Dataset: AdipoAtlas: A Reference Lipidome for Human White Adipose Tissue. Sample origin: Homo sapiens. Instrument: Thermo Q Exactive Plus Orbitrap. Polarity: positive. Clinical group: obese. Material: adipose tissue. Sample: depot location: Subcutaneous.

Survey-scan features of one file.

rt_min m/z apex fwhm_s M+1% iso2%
2.47 301.285 5.8e5 14 - -
2.52 315.123 1.3e6 13 21 -
2.53 149.060 2.2e6 14 - -
2.54 337.105 6.0e5 11 20 -
2.55 332.149 8.7e5 15 20 -
2.56 334.141 5.6e5 18 - -
2.58 245.111 9.8e5 11 19 4
2.61 214.084 6.4e5 6 - -
2.65 100.076 5.5e6 10 - -
2.67 146.980 3.7e6 64 - -
2.67 219.174 7.7e5 19 - -
2.70 103.956 1.2e6 74 - -
2.70 191.179 1.1e6 19 - -
2.71 209.190 1.2e6 12 12 -
2.71 214.084 6.7e5 7 - -
2.71 135.117 6.5e5 16 11 -
2.72 237.185 6.4e5 26 - -
2.72 363.157 5.8e5 15 28 -
2.73 379.131 1.2e6 17 25 8
2.73 153.127 6.4e5 14 - -
2.74 358.201 4.8e6 15 23 2
2.74 386.233 7.8e5 13 28 -
2.76 100.076 5.3e6 6 - -
2.78 214.084 7.7e5 10 - -
2.78 214.094 4.8e5 14 - -
2.80 327.232 6.9e5 7 20 -
2.87 100.076 4.9e6 4 - -
2.87 214.084 7.7e5 15 - -
2.88 332.280 4.7e5 16 - -
2.89 311.126 6.3e5 13 17 -
2.91 336.238 5.3e5 12 15 -
2.91 293.208 4.8e5 13 21 -
2.93 456.296 5.6e5 15 - -
2.95 461.251 7.2e5 14 25 -
2.99 376.306 5.0e5 15 - -
3.04 325.201 9.0e5 12 21 -
3.06 214.095 7.1e5 86 10 -
3.07 214.084 6.9e5 10 - -
3.09 100.076 5.5e6 13 - -
3.14 277.180 1.2e6 13 16 -
3.17 214.084 6.4e5 8 - -
3.18 100.076 5.2e6 3 - -
3.18 327.078 1.3e6 13 21 -
3.25 100.076 5.2e6 4 - -
3.25 266.150 8.9e5 11 19 -
3.25 288.922 8.5e5 63 31 -
3.27 288.253 1.5e6 12 - -
3.27 310.235 8.6e5 12 - -
3.31 214.084 6.8e5 8 - -
3.31 291.195 8.7e5 12 26 -
3.31 219.174 5.4e5 14 14 -
3.35 161.096 5.0e5 5 - -
3.37 214.084 7.3e5 13 - -
3.38 221.117 3.8e6 5 - -
3.38 309.206 3.8e6 11 19 2
3.38 311.237 5.2e5 11 21 -
3.41 146.980 3.7e6 27 - -
3.42 226.952 8.4e5 74 - -
3.44 141.000 3.0e6 79 - -
3.44 244.227 2.0e6 11 15 -
3.45 100.076 5.2e6 3 - -
3.45 249.185 1.0e6 17 - -
3.47 322.238 2.9e6 12 20 2
3.47 161.096 1.0e6 11 14 -
3.48 277.180 2.2e6 12 18 -
3.48 203.107 9.9e5 12 17 -
3.51 167.013 8.6e5 38 - -
3.52 100.076 5.7e6 5 - -
3.52 235.169 4.5e6 13 16 -
3.52 163.075 3.1e6 6 - -
3.55 214.084 8.2e5 18 - -
3.58 452.322 8.0e5 12 26 -
3.59 360.180 1.0e6 15 - -
3.60 233.211 1.4e6 11 - -
3.60 305.168 6.5e5 12 19 -
3.60 294.264 5.3e5 11 19 -
3.60 277.237 4.8e5 12 21 -
3.61 343.154 2.6e6 13 25 -
3.61 436.296 1.5e6 12 30 -
3.61 218.129 1.0e6 12 - -
3.62 388.212 6.8e5 12 23 -
3.63 163.075 4.1e6 10 11 -
3.63 365.136 5.9e5 13 - -
3.67 313.253 3.6e6 11 23 3
3.72 284.222 7.5e5 11 - -
3.72 371.327 6.4e5 12 26 -
3.76 155.047 2.9e6 11 4 -
3.76 309.206 1.5e6 12 - -
3.76 312.230 2.7e6 10 16 -
3.77 516.259 6.6e5 12 39 -
3.78 433.178 5.5e5 12 28 39
3.79 103.956 1.1e6 25 - -
3.81 200.201 5.1e6 11 13 -
3.83 352.306 4.9e5 17 23 -
3.84 308.279 1.2e6 17 - -
3.85 264.253 6.7e5 18 - -
3.85 273.221 4.8e5 15 25 -
3.86 247.227 1.8e6 17 - -
3.87 291.253 7.9e5 18 18 -
3.88 214.084 8.7e5 12 - -
3.89 323.222 2.5e6 11 21 -
3.92 286.238 7.4e5 12 18 -
3.92 313.143 6.2e5 11 - -
3.93 345.204 5.9e5 12 - -
3.94 289.216 1.0e6 11 24 -
3.95 305.211 2.8e6 11 26 -
3.96 146.980 3.7e6 9 - -
3.96 102.092 2.7e6 100 - -
3.98 268.263 4.3e6 12 - -
3.99 269.247 1.0e6 13 20 -
3.99 214.084 6.6e5 7 - -
4.02 269.267 7.7e5 13 9 -
4.07 741.479 1.7e6 19 - -
4.07 698.456 7.3e5 19 - -
4.07 574.377 5.3e5 12 - -
4.08 529.682 1.4e6 21 19 -
4.08 559.033 1.3e6 18 89 -
4.08 251.201 7.9e5 10 - -
4.08 603.059 6.3e5 13 - -
4.08 141.000 2.9e6 8 - -
4.08 675.440 2.0e6 22 - -
4.08 719.967 1.6e6 20 - -
4.08 515.006 1.1e6 22 - -
4.08 223.096 1.0e6 8 - -
4.08 209.081 9.0e5 4 - -
4.09 500.665 5.8e5 19 - -
4.10 146.980 3.8e6 6 - -
4.10 121.029 1.0e6 4 - -
4.10 530.350 6.4e5 16 - -
4.11 631.414 1.8e6 18 72 -
4.11 574.042 8.1e5 20 - -
4.11 279.232 7.8e5 15 - -
4.11 279.150 6.9e5 2 - -
4.11 785.505 6.8e5 17 89 -
4.12 209.081 2.2e6 2 - -
4.12 697.453 2.2e6 20 78 -
4.12 653.928 1.4e6 19 - -
4.12 763.492 1.2e6 18 68 -
4.12 741.981 1.2e6 19 50 -
4.12 300.992 5.6e5 8 - -
4.13 121.029 1.3e6 3 - -
4.13 259.190 6.9e5 10 - -
4.13 588.382 5.8e5 21 113 -
4.13 603.393 4.9e5 18 - -
4.14 719.466 2.0e6 18 33 -
4.14 675.941 1.7e6 21 41 -
4.14 544.357 1.4e6 20 - -
4.14 530.016 1.3e6 20 - -
4.14 573.708 1.0e6 20 - -
4.14 223.096 9.7e5 3 20 -
4.14 545.026 7.2e5 14 - -
4.15 149.027 8.9e5 10 - -
4.15 632.417 5.0e5 16 - -
4.17 146.980 3.8e6 4 - -
4.17 209.081 3.2e6 7 - -
4.17 102.092 2.7e6 60 - -
4.17 544.692 1.4e6 20 - -
4.17 330.264 8.7e5 12 - -
4.17 265.143 7.1e5 9 - -
4.17 342.168 5.2e5 10 - -
4.18 609.902 1.2e6 17 39 -
4.18 515.341 8.3e5 18 - -
4.18 543.361 7.9e5 23 - -
4.18 274.188 7.0e5 10 - -
4.19 653.427 2.1e6 20 30 -
4.20 579.293 1.8e6 8 32 7
4.20 500.331 6.7e5 16 - -
4.21 587.387 1.3e6 21 81 -
4.21 103.956 1.1e6 4 - -
4.21 565.374 1.0e6 21 - -
4.21 146.980 3.7e6 3 - -
4.21 381.367 3.2e6 13 19 -
4.21 273.185 3.0e6 11 - -
4.21 191.070 2.5e6 9 12 -
4.21 281.166 2.0e6 11 - -
4.21 121.029 1.8e6 5 - -
4.21 190.050 1.6e6 10 - -
4.21 609.400 1.6e6 20 - -
4.21 167.034 1.5e6 10 - -
4.21 417.336 4.9e5 12 - -
4.21 543.863 4.8e5 15 - -
4.22 499.335 5.3e5 18 58 -
4.24 214.084 8.6e5 15 - -
4.25 214.085 7.4e5 6 - -
4.27 565.876 6.2e5 20 - -
4.29 146.980 4.0e6 13 - -
4.29 521.348 5.8e5 18 - -
4.32 361.222 5.0e5 11 23 -
4.33 399.251 1.7e6 11 19 -
4.33 286.238 8.0e5 11 17 -
4.33 440.268 7.2e5 11 - -
4.33 214.084 8.5e5 6 - -
4.37 323.222 7.6e5 10 22 -
4.39 331.227 6.5e5 11 - -
4.40 214.084 7.8e5 16 - -
4.42 338.230 1.0e6 10 17 -
4.43 316.248 9.6e5 10 21 -
4.45 116.071 5.1e5 11 - -
4.46 247.227 4.3e6 10 16 2
4.46 264.253 1.4e6 11 14 -
4.46 308.279 8.4e5 13 19 -
4.49 291.253 7.9e5 12 - -
4.52 100.076 5.5e6 6 - -
4.57 498.400 4.9e5 15 - -
4.60 330.264 2.1e6 11 20 -
4.60 352.246 1.1e6 10 18 -
4.60 494.324 1.1e6 16 29 -
4.60 130.086 7.4e5 11 6 -
4.60 454.374 6.4e5 17 27 -
4.61 283.149 1.4e6 11 - -
4.65 214.084 8.4e5 10 - -
4.65 107.050 5.6e5 9 - -
4.65 310.238 3.3e6 9 19 -
4.65 410.347 8.1e5 17 25 -
4.69 146.980 4.0e6 24 - -
4.72 534.356 1.1e6 14 - -
4.72 366.321 6.5e5 18 - -
4.72 556.369 6.2e5 12 63 -
4.72 295.173 6.2e5 9 - -
4.75 534.858 6.9e5 14 10 -
4.76 329.211 2.0e6 10 26 -
4.77 512.343 1.5e6 12 62 -
4.78 118.065 2.1e6 25 - -
4.78 490.330 1.9e6 14 57 -
4.79 468.317 2.4e6 12 55 -
4.80 269.190 6.5e5 11 - -
4.81 830.547 7.2e5 12 50 14
4.81 874.573 5.6e5 9 37 -
4.82 446.304 2.2e6 11 52 -
4.82 424.792 5.5e5 13 - -
4.84 341.211 7.4e5 11 - -
4.85 786.520 9.5e5 12 - -
4.85 301.216 1.8e6 10 22 -
4.85 424.290 1.4e6 12 14 -
4.85 172.115 1.3e6 10 12 -
4.85 492.345 6.9e5 10 - -
4.85 402.277 5.2e5 11 18 -
4.85 441.330 5.1e5 11 65 -
4.86 216.085 5.7e6 24 - -
4.86 383.070 1.1e6 11 - -
4.86 742.494 1.0e6 11 - -
4.86 214.084 9.5e5 19 - -
4.87 385.069 4.8e5 11 22 -
4.88 419.316 6.9e5 13 - -
4.90 698.468 9.8e5 11 40 11
4.91 448.319 1.4e6 10 46 -
4.91 470.332 1.2e6 10 45 -
4.91 654.442 8.0e5 11 42 9
4.91 610.416 6.2e5 10 41 12
4.91 743.498 4.8e5 11 - -
4.96 404.293 7.6e5 11 16 -
4.97 426.306 1.8e6 11 38 -
4.97 146.980 4.0e6 8 - -
4.97 790.552 7.3e5 10 - -
4.98 118.065 2.1e6 3 - -
5.00 746.525 1.2e6 9 51 11
5.01 100.076 5.7e6 22 - -
5.01 167.013 8.7e5 170 - -
5.01 540.374 5.8e5 11 26 -
5.01 502.348 5.2e5 13 - -
5.04 702.499 1.4e6 10 43 10
5.04 658.473 1.5e6 10 32 8
5.04 452.322 9.7e5 11 - -
5.04 496.348 4.8e5 10 - -
5.05 544.340 3.0e6 13 32 6
5.05 480.335 6.2e5 14 65 -
5.06 556.442 5.4e5 15 - -
5.07 118.065 2.1e6 16 - -
5.07 614.447 1.5e6 11 - -
5.07 214.084 8.2e5 14 - -
5.07 408.295 7.8e5 10 24 -
5.07 424.342 6.7e5 12 - -
5.09 458.322 7.0e5 13 56 -
5.10 436.309 8.0e5 13 17 -
5.10 414.295 6.0e5 12 42 -
5.12 216.085 5.6e6 17 - -
5.12 570.421 1.6e6 11 34 7
5.12 320.201 6.7e5 9 31 -
5.13 316.285 6.7e5 11 - -
5.13 512.416 5.8e5 18 34 -
5.15 766.531 6.2e5 14 44 15
5.16 372.274 1.0e6 10 - -
5.16 526.395 2.2e6 11 26 5
5.16 468.389 6.3e5 22 - -
5.17 214.085 8.6e5 13 - -
5.18 448.290 6.7e5 9 24 -
5.18 329.159 5.5e5 10 23 -
5.19 403.232 3.2e6 9 21 -
5.19 482.369 3.2e6 10 25 4
5.19 425.214 2.0e6 9 23 4
5.19 104.107 1.9e6 22 8 -
5.19 722.504 1.0e6 14 - -
5.19 424.363 7.1e5 23 29 -
5.19 441.188 5.6e5 9 20 -
5.23 520.340 4.6e6 15 27 -
5.23 438.342 4.4e6 10 26 3
5.23 678.478 1.4e6 13 38 10
5.23 336.311 4.8e5 23 - -
5.24 394.316 4.7e6 10 22 2
5.24 214.084 7.6e5 4 - -
5.24 482.324 6.8e5 15 27 -
5.24 380.337 6.1e5 22 - -
5.25 377.290 1.0e6 9 23 -
5.28 227.200 3.1e6 10 17 -
5.28 333.263 2.0e6 9 18 -
5.28 380.241 5.8e5 8 23 -
5.29 350.290 4.7e6 9 19 -
5.29 590.426 2.9e6 13 35 6
5.29 634.452 2.3e6 12 36 8
5.29 306.264 1.1e6 10 19 -
5.29 358.259 7.1e5 10 21 -
5.29 275.258 5.1e5 24 - -
5.30 355.245 4.8e5 10 27 -
5.31 311.219 2.4e6 9 - -
5.32 546.400 2.7e6 13 - -
5.32 289.237 2.6e6 9 - -
5.33 228.232 6.9e5 13 - -
5.35 214.084 9.3e5 14 - -
5.36 324.253 1.9e6 8 25 -
5.36 547.403 8.9e5 12 22 -
5.36 107.050 5.9e5 8 - -
5.36 251.164 5.0e5 9 14 -
5.37 272.258 9.8e5 11 - -
5.38 502.374 2.8e6 12 29 4
5.39 458.347 2.1e6 12 28 4
5.39 125.986 1.4e6 259 5 -
5.43 271.206 5.7e5 10 26 -
5.45 100.076 5.4e6 3 - -
5.45 261.242 2.0e6 10 19 -
5.45 414.321 1.7e6 12 21 4
5.46 172.097 1.1e6 10 - -
5.46 278.269 8.6e5 9 19 -
5.48 370.295 1.4e6 12 - -
5.48 326.269 8.0e5 12 25 -
5.48 214.084 7.7e5 6 - -
5.50 372.274 2.0e6 10 22 -
5.50 394.256 6.4e5 11 23 -
5.54 214.084 8.5e5 8 - -
5.54 568.376 5.1e5 18 - -
5.55 141.000 3.3e6 87 - -
5.55 118.065 2.2e6 22 - -
5.55 214.095 9.3e5 129 - -
5.55 278.248 4.8e5 10 - -
5.57 553.701 5.9e5 18 - -
5.58 755.494 5.5e5 17 - -
5.60 733.481 6.6e5 22 36 -
5.61 539.025 5.7e5 21 81 -
5.61 328.284 5.4e5 10 23 -
5.62 214.084 9.7e5 4 - -
5.64 350.266 2.8e6 10 21 2
5.64 310.274 2.7e6 10 20 -
5.64 118.065 2.2e6 37 - -
5.64 366.240 5.2e5 10 22 -
5.67 711.468 8.0e5 20 66 -
5.67 689.455 7.5e5 22 76 -
5.67 284.331 6.6e5 10 20 -
5.67 645.429 6.4e5 21 - -
5.67 733.983 5.0e5 19 - -
5.68 667.944 4.9e5 23 - -
5.72 667.442 7.1e5 22 36 -
5.76 228.232 9.7e5 11 - -
5.76 214.084 9.5e5 16 - -
5.78 146.980 4.4e6 52 - -
5.80 311.294 7.2e5 10 24 -
5.81 623.416 6.2e5 22 - -
5.87 496.340 3.7e6 14 27 4
5.87 299.350 3.0e6 11 - -
5.87 546.356 5.3e5 16 39 -
5.88 141.000 3.3e6 41 - -
5.88 103.956 1.3e6 103 - -
5.88 214.095 8.9e5 15 - -
5.88 214.085 8.5e5 3 - -
5.88 121.966 7.4e5 287 - -
5.89 466.338 5.2e5 9 28 -
5.91 100.076 5.0e6 4 - -
5.92 214.084 1.0e6 11 - -
5.95 526.432 4.9e5 28 - -
5.99 422.311 5.8e5 9 - -
6.00 146.980 4.3e6 5 - -
6.02 214.084 9.9e5 10 - -
6.04 146.980 4.2e6 2 - -
6.06 289.253 1.4e6 9 - -
6.06 482.405 7.2e5 27 - -
6.06 329.245 7.1e5 9 - -
6.06 404.364 1.5e6 12 13 -
6.08 400.342 2.3e6 13 26 3
6.08 103.956 1.2e6 8 - -
6.08 177.055 1.0e6 256 - -
6.10 100.076 5.7e6 9 - -
6.10 228.232 1.1e6 10 17 -
6.11 378.285 5.5e5 9 - -
6.12 103.956 1.1e6 2 - -
6.14 402.358 1.0e6 10 - -
6.14 394.353 1.0e6 30 - -
6.14 438.379 8.9e5 29 - -
6.15 146.980 4.5e6 6 - -
6.16 214.085 8.8e5 12 - -
6.18 350.326 1.1e6 49 21 -
6.18 551.381 7.9e5 12 26 -
6.18 275.258 7.5e5 11 19 -
